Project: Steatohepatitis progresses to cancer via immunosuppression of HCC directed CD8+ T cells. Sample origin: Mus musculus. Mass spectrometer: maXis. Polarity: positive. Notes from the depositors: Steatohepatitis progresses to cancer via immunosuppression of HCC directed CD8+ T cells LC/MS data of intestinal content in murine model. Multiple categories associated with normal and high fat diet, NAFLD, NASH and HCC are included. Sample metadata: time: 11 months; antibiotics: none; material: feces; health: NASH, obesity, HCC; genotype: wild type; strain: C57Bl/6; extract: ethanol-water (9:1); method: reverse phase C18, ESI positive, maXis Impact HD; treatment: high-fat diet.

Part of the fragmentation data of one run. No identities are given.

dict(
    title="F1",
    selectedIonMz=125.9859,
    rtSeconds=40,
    mz_array=[84.9604, 84.9986, 98.0673, 102.9685, 108.0452, 110.0122, 115.0306, 115.9639, 125.9881],
    intensity_array=[100.0, 8.5, 15.8, 13.7, 11.1, 5.1, 26.5, 6.0, 30.8]
)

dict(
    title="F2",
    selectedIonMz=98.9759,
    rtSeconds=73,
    mz_array=[98.0604, 98.9755],
    intensity_array=[13.4, 100.0]
)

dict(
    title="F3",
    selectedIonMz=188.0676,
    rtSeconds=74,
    mz_array=[116.9880, 119.9757, 120.0152, 125.9869, 131.9718, 133.1090, 138.0293, 141.1001, 161.0091, 188.0691],
    intensity_array=[13.2, 15.8, 11.4, 10.5, 22.8, 16.7, 14.0, 10.1, 22.8, 100.0]
)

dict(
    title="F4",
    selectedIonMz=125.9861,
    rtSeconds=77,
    mz_array=[84.9599, 85.9458, 92.0253, 102.9729, 112.0066, 116.9302, 125.9863],
    intensity_array=[100.0, 6.3, 8.9, 13.8, 7.9, 4.2, 11.2]
)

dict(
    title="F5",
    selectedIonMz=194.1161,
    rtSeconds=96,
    mz_array=[130.1035, 135.0442, 150.9674, 153.9787, 164.9835, 165.9881, 170.9712, 171.9879, 173.9824, 194.1163],
    intensity_array=[5.3, 17.9, 7.9, 16.2, 15.0, 6.7, 5.5, 5.8, 7.2, 100.0]
)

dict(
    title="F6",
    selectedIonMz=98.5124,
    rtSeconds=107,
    mz_array=[78.0008, 82.9971, 86.0071, 87.0048, 90.9505, 96.0116],
    intensity_array=[25.3, 29.1, 37.4, 100.0, 14.8, 18.1]
)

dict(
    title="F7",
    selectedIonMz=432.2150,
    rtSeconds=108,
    mz_array=[161.0912, 173.0884, 189.0850, 200.1008, 304.1140, 313.1960, 386.2195, 423.2101, 430.6861, 432.2113],
    intensity_array=[12.8, 10.0, 20.4, 19.2, 17.6, 11.8, 10.2, 10.6, 10.0, 100.0]
)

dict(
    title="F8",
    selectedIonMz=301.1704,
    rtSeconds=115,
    mz_array=[112.0874, 130.0485, 141.1089, 159.1164, 187.1074, 217.1175, 272.1769, 292.1665, 293.1621, 297.8249],
    intensity_array=[23.4, 30.5, 20.9, 26.4, 100.0, 31.4, 21.3, 64.8, 28.9, 20.9]
)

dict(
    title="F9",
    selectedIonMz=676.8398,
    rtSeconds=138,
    mz_array=[213.1272, 231.1331, 232.1371, 244.1281, 299.1238, 317.1285, 531.2653, 557.2052, 627.4490, 676.8373],
    intensity_array=[31.8, 100.0, 23.1, 15.7, 26.1, 15.7, 14.8, 15.1, 14.8, 31.4]
)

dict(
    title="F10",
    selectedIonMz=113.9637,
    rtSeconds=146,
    mz_array=[113.0613, 113.9641, 114.0699],
    intensity_array=[12.9, 100.0, 6.1]
)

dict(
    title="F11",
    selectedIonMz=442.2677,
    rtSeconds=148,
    mz_array=[86.0993, 183.1131, 200.1368, 213.1215, 215.1367, 229.1534, 336.1817, 439.7437, 440.2381, 442.2616],
    intensity_array=[31.7, 24.7, 32.6, 63.0, 100.0, 41.8, 27.3, 20.3, 35.3, 52.9]
)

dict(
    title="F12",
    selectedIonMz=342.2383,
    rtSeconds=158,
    mz_array=[153.0663, 181.0709, 199.1420, 207.0680, 227.1687, 229.1552, 308.2318, 312.1517, 327.0862, 342.2340],
    intensity_array=[12.8, 14.6, 12.4, 15.0, 13.9, 98.9, 15.0, 12.4, 16.8, 100.0]
)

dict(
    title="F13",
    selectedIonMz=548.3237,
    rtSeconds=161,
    mz_array=[86.0981, 199.1791, 227.1751, 244.1640, 435.2425, 526.5046, 526.9960, 539.3175, 546.2847, 548.3199],
    intensity_array=[14.9, 32.6, 22.4, 34.7, 16.9, 34.7, 41.9, 33.2, 14.1, 100.0]
)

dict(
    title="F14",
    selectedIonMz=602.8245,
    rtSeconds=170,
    mz_array=[116.0726, 129.0653, 207.1092, 214.1575, 435.6708, 442.2757, 594.2936, 594.3245, 600.3069, 601.2961],
    intensity_array=[79.0, 64.5, 56.6, 100.0, 63.2, 56.6, 56.6, 63.2, 72.4, 65.8]
)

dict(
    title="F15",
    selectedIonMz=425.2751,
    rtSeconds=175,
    mz_array=[116.0728, 120.0790, 169.1336, 170.1397, 183.1475, 197.1288, 211.1434, 212.1444, 310.2123, 425.2728],
    intensity_array=[20.9, 9.5, 32.1, 9.7, 29.2, 13.0, 100.0, 10.3, 64.3, 71.8]
)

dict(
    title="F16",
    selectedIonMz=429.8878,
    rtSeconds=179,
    mz_array=[110.0702, 116.0724, 120.0798, 122.0727, 159.0938, 219.1490, 261.1584, 385.1765, 394.7089, 395.7104],
    intensity_array=[33.5, 38.9, 100.0, 20.8, 29.5, 25.2, 33.5, 24.8, 28.5, 26.2]
)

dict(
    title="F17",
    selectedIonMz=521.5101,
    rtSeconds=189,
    mz_array=[120.0819, 200.1459, 217.1036, 395.4837, 489.4964, 498.4979, 507.5015, 519.2418, 519.2702, 519.7623],
    intensity_array=[62.7, 18.6, 23.6, 23.6, 21.8, 100.0, 55.5, 20.0, 25.0, 32.3]
)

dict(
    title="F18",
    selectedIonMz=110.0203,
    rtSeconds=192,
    mz_array=[77.9980, 87.0052, 90.9481, 91.0032, 96.0072, 97.0101, 97.0298, 98.0166, 99.0154],
    intensity_array=[16.4, 100.0, 7.5, 8.7, 14.3, 14.6, 7.2, 8.1, 13.1]
)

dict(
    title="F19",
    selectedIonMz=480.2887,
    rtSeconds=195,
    mz_array=[86.0967, 185.1644, 213.1598, 217.1197, 227.1787, 287.1404, 364.2147, 478.0041, 478.2603, 480.2873],
    intensity_array=[33.4, 100.0, 44.0, 38.0, 36.1, 24.1, 40.2, 20.3, 30.4, 57.1]
)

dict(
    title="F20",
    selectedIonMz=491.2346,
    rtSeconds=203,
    mz_array=[120.0798, 132.0982, 145.0610, 217.1343, 229.0989, 263.1424, 273.2048, 360.1960, 376.1630, 491.2275],
    intensity_array=[20.6, 16.1, 17.7, 22.1, 15.9, 17.7, 15.4, 18.2, 31.0, 100.0]
)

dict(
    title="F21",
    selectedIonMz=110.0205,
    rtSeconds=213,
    mz_array=[78.0006, 87.0050, 90.0020, 96.0091, 97.8896, 99.0147, 99.9469, 110.0187],
    intensity_array=[100.0, 89.8, 71.8, 74.4, 66.7, 92.3, 51.3, 92.3]
)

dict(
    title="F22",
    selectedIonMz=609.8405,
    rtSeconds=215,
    mz_array=[86.0985, 159.0763, 228.1305, 343.1627, 401.6728, 467.1380, 601.3321, 607.2989, 608.3277, 609.8358],
    intensity_array=[28.7, 25.2, 19.6, 26.1, 23.0, 20.4, 19.6, 30.0, 26.5, 100.0]
)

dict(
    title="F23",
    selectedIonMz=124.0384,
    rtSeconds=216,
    mz_array=[80.0565, 84.9597, 101.0090, 105.0439, 106.0273, 109.0299, 113.9661, 124.0399],
    intensity_array=[6.4, 3.6, 6.4, 3.5, 3.5, 5.1, 10.2, 100.0]
)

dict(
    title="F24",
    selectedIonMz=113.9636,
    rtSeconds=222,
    mz_array=[90.9475, 100.9918, 113.9633],
    intensity_array=[26.6, 11.2, 100.0]
)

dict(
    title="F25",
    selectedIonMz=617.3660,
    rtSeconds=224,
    mz_array=[86.0977, 120.0820, 177.1023, 187.1090, 205.0955, 261.0920, 318.1789, 431.2672, 432.2652, 617.3574],
    intensity_array=[26.8, 18.6, 43.8, 65.2, 74.5, 17.9, 63.6, 100.0, 23.9, 55.1]
)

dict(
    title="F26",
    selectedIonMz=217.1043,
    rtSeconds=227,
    mz_array=[94.0665, 131.9765, 132.9642, 150.9659, 154.0269, 173.9873, 193.0029, 193.1315, 196.1355, 217.1043],
    intensity_array=[15.1, 10.8, 13.0, 21.2, 12.1, 12.1, 12.1, 13.0, 11.7, 100.0]
)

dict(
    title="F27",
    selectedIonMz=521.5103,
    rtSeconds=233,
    mz_array=[173.1262, 177.1057, 217.1386, 346.1565, 441.1970, 442.4912, 498.4900, 498.9945, 507.4955, 519.2787],
    intensity_array=[45.9, 34.4, 41.5, 26.8, 34.4, 27.3, 95.7, 45.4, 100.0, 48.1]
)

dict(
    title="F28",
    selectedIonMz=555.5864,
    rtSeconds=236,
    mz_array=[86.0982, 110.0708, 129.1004, 183.1524, 245.0884, 510.0691, 549.9236, 553.2311, 553.9779, 555.5920],
    intensity_array=[14.8, 18.5, 16.8, 14.5, 13.4, 17.0, 17.9, 16.2, 15.9, 100.0]
)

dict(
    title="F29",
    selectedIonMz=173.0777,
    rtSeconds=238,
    mz_array=[90.9026, 113.9418, 131.9267, 132.0033, 149.9614, 150.0155, 150.9691, 151.0210, 167.9489, 173.0779],
    intensity_array=[11.9, 8.1, 8.5, 17.3, 34.6, 31.9, 16.5, 11.9, 15.4, 100.0]
)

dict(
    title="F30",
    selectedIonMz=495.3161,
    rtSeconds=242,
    mz_array=[120.0827, 213.1224, 247.1176, 253.0504, 301.1960, 312.1867, 365.1700, 370.1626, 419.1365, 493.2939],
    intensity_array=[10.4, 100.0, 8.0, 7.8, 8.6, 18.0, 9.4, 8.2, 12.8, 7.8]
)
